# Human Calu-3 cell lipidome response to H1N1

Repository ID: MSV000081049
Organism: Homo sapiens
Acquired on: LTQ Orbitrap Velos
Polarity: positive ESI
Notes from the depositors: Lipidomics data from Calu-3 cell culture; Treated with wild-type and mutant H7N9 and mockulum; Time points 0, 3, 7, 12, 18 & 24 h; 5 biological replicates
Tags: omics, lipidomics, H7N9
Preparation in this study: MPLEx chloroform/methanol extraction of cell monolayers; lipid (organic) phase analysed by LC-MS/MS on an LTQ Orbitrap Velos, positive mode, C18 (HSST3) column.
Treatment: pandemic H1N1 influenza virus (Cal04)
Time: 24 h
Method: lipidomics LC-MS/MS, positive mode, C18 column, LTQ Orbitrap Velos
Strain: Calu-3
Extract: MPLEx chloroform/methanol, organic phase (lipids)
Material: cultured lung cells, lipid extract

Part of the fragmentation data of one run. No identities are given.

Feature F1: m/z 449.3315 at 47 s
strong (>30%): 409.7820 360.8924 358.8955
medium (5-30%): 419.7767 318.8521 179.0329 408.7879 320.8506 109.0747 181.0314
weak (<5%): 436.0638 340.3884 104.0261 289.1923 353.8724

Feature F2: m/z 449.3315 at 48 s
strong (>30%): 431.0102 431.9890 433.1015 407.7433 404.8903 385.9046
medium (5-30%): 109.1071 386.7345 358.8979 367.0046 406.0748 389.0311 244.9349 356.7722 307.0127 329.0087 361.0349 351.2269 153.1312 387.6784 342.9185 300.1116 372.9452 211.0977 363.9436 290.2511 273.2677 119.0541

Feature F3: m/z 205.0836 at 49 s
strong (>30%): 163.9089 187.1472 148.9690 163.1594
medium (5-30%): 188.0122 141.1055 123.0168 135.1567 201.0456 177.1916 130.0176

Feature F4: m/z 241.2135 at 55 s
strong (>30%): 223.1506
medium (5-30%): 205.2242 195.2332 198.0463 199.0807 196.1078
weak (<5%): 224.1860 149.1730 139.0885 181.0757 185.1290 200.9344 108.9699 99.0200 167.1376 199.9530 209.0863 177.1729

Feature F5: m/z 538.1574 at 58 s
strong (>30%): 521.0787
medium (5-30%): 505.1045 282.9806 520.0394 281.0745
weak (<5%): 477.7581 282.3158 504.2777 474.8094 493.7238

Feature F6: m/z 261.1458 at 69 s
strong (>30%): 243.1044
medium (5-30%): 244.1268 217.0437 177.0831 200.9616 215.1690 149.0938 199.1251 217.8388 230.9166 219.1479
weak (<5%): 113.1031 204.0794 187.1729 202.0236 190.9461 219.8430 205.2144 165.1764 95.0476 220.9614

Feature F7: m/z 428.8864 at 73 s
strong (>30%): 98.9832 208.9506
medium (5-30%): 359.0240 341.0145 318.9184 405.7863
weak (<5%): 149.0429 316.8547

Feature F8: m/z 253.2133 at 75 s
strong (>30%): 229.9208
medium (5-30%): 239.9162 253.2121 211.9100 138.9911
weak (<5%): 95.0846 140.9892 109.1003 230.9261 123.1154 235.2026 122.9793

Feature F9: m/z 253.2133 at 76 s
strong (>30%): 235.1253
medium (5-30%): 217.1788 207.2074 197.0853 195.0384 175.0540 193.0941 211.0460 211.9609 165.1605 225.1173 179.1649
weak (<5%): 97.1216 147.0072 236.0954 137.1428 212.9821 177.1289 153.0099 124.9189 208.2056 141.1237 151.0829 194.0060 113.1441

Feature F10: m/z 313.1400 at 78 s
strong (>30%): 183.0588 205.1546 267.2577 295.1140
medium (5-30%): 148.9817 257.2782 285.3132 239.1758 271.9909 273.1462 142.9843 281.1689 129.0696 295.9933 91.1075 269.0962 212.8105 237.2493 277.1914 254.9943 241.2125 224.9488 147.0242 184.2251 253.2125 155.0824 254.2583 95.1322

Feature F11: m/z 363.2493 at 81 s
strong (>30%): 247.0652 99.0605
medium (5-30%): 345.0347 265.0936 148.9926 345.7882
weak (<5%): 303.9959 287.2897 354.7376 321.7745

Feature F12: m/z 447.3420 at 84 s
strong (>30%): 289.1460 431.1681 141.0915 307.0926 429.5004
medium (5-30%): 430.3475 99.1346 166.8995 149.0464 402.9820 419.9673 438.8571
weak (<5%): 361.8040 357.0291 401.9250 288.2023 139.8952 423.9948 403.8542 415.8745 360.0707 389.0645 384.8788 265.8647 362.8895 343.0005 275.3333 331.2475

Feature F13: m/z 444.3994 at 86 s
strong (>30%): 427.3299 426.2769 429.0801
medium (5-30%): 399.7210 356.2773 384.1378 403.8791 409.2968 386.4467 417.8942 142.9729 417.0514 395.7768 396.7824 388.0732 380.7597 381.4420 345.0108 414.0314 284.7885 421.8627 239.9192 211.2210 346.0545 372.0414 429.7198 376.4350 193.1400

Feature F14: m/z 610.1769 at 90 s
strong (>30%): 355.0659
medium (5-30%): 221.0816 285.0066 149.0433 281.0480 299.0586 400.9798 239.0923 415.0326 266.9952
weak (<5%): 418.9905 344.9744 167.0534

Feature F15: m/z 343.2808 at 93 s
strong (>30%): 320.8504 229.9205
medium (5-30%): 330.8456 280.8094 231.9184 316.8550 319.8553 290.8052 239.9165 243.0958 227.9214 343.2805 326.8531 138.9907 240.2280
weak (<5%): 101.0702 111.8649 256.1394 144.0615 202.1075 263.9049 262.7948 158.9582 97.9266 239.0656

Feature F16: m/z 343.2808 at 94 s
strong (>30%): 231.1593 118.9373 243.0350
medium (5-30%): 240.1515 325.1539 326.1561 299.1672 269.1518 101.0893 333.8638 267.1583 283.0385 213.2291 214.0860
weak (<5%): 285.0545 113.0573 283.9514 279.8900 302.9205 133.1022 142.9945 231.9808 322.3275 144.0680 327.2111 223.0038 199.0420 207.2359

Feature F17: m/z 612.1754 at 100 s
strong (>30%): 357.0639 355.0656 356.0659
medium (5-30%): 285.0066 221.0825 149.0432 287.0031 402.9793 281.0487 223.0785 299.0585 301.0551 239.0924 222.0811 283.0478 286.0058 420.9897 229.9212 241.0901 151.0390 417.0260 419.9940 300.0567
weak (<5%): 123.0828 608.8542 285.0823 237.7888 351.3941

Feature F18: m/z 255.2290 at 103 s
strong (>30%): 237.2283
medium (5-30%): 219.2047 195.1214 141.0996 209.2106 199.1422 123.0851
weak (<5%): 137.1319 238.0838 127.0075 135.0385 213.9027 171.1126 225.2582 191.1089 197.1313 181.1777 97.1140 211.0164

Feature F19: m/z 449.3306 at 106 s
strong (>30%): 433.0255 431.9052 430.9187 389.8037 406.3346
medium (5-30%): 307.1931 408.7264 407.8146 404.7461 344.0968 400.1908 385.8814 401.0692 290.0960 346.3767 284.9322 422.8473 367.1931 351.3507 386.8903 373.0957 201.0991 439.8807 210.9828 291.2278 345.1298 419.0309 364.6528

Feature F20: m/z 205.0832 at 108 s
strong (>30%): 187.0853 163.9507 158.9967 188.1506
medium (5-30%): 149.0129 118.0486 135.1009 130.8386 126.0913 111.0218 107.0334 55.9680 151.0126 165.0305

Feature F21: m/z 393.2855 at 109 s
strong (>30%): 281.1841 150.0523 280.1731 375.1418 149.0111 352.8702 168.0328 151.0339
medium (5-30%): 351.9098 262.0909 113.1375 393.2831 279.1360 375.9229 263.0516 365.9087 357.0150 169.0741 351.0773 333.1246 329.7349 346.7062 276.0625 109.1239 307.8571 277.1580 365.2114 247.1238

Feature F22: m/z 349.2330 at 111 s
strong (>30%): 233.1462 247.1730 149.0116 331.0692 332.0031 195.2099
medium (5-30%): 99.1358 251.2158 265.1463 304.8665 306.1413 307.8307 308.7735 340.8380 236.9811 272.8648 320.1417 309.7826 260.0647 307.2192 285.9960 289.2560 287.0386 123.1472 205.0816 333.0379 269.1649
weak (<5%): 292.0522

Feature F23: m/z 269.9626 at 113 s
strong (>30%): 253.1678 252.2781 251.2333
medium (5-30%): 233.2859 234.2530 226.0944 210.0665 235.2491 172.0816 207.0601 216.0902 191.2435 224.1297
weak (<5%): 123.0547 227.2453 255.7182 200.1662 124.0159 217.0696 97.1139 243.8551 242.0313 155.1779 170.0065 121.0787 228.9140 192.2182 95.0731

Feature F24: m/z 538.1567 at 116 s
strong (>30%): 521.1049 505.1466
medium (5-30%): 519.9855 283.0406 281.2157
weak (<5%): 521.7816 493.9562 477.7427 504.3053 431.0521

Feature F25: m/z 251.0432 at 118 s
strong (>30%): 251.0438 227.9226
medium (5-30%): 237.9180 138.9911 153.0681 241.9845
weak (<5%): 209.9120 233.0334 120.9806 109.1001 95.0481 95.0846 233.1867 187.8799 223.9762 175.0138 148.9866 98.9829 149.1303

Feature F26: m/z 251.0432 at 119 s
strong (>30%): 233.1926
medium (5-30%): 175.1018 117.1590 215.1229 204.9415 209.9384 223.1354 101.0265 169.1161
weak (<5%): 181.0804 193.1347 147.0245 102.9996 209.1495 208.1619 179.0918 207.1393 145.0742 195.0825 203.0732 81.0757

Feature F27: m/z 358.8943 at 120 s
strong (>30%): 341.1216 317.8924 246.2280 298.9696 342.0652
medium (5-30%): 340.1970 314.1788 316.8756 227.2205 115.1461 256.0316 267.1895 230.0240 331.7579 115.9591 257.1490 277.1831 231.2502 255.2309 301.1195 323.6729 315.9106 268.9488 327.0803 155.1365 241.0786 139.0313
weak (<5%): 313.1199

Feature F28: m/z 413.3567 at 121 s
strong (>30%): 269.1566 255.1535 395.0663 129.0712 273.1189
medium (5-30%): 111.0819 395.8010 372.7828 287.2626 301.2332 313.1570 382.7256 396.7438 352.7897 371.8151 404.8178 349.9842 270.0881 354.1355
weak (<5%): 246.8577 370.1300 277.3367 381.3512 314.2270 264.9984 336.8374 325.2181 364.9086

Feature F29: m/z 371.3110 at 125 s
strong (>30%): 355.0460 259.1468
medium (5-30%): 241.0818 128.9752 147.0119 354.4229
weak (<5%): 353.0693 356.0467 111.0421 258.0305

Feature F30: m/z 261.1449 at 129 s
strong (>30%): 243.2775 216.9302 244.1254 220.0370 201.0593
medium (5-30%): 162.9079 177.1324 217.9421 156.0841 235.9480 172.9140 115.0522 135.0861 155.0788 189.1736 215.1804 199.2062 174.9130 235.0412 231.0459
weak (<5%): 258.2500 212.9566 256.2841 104.9606
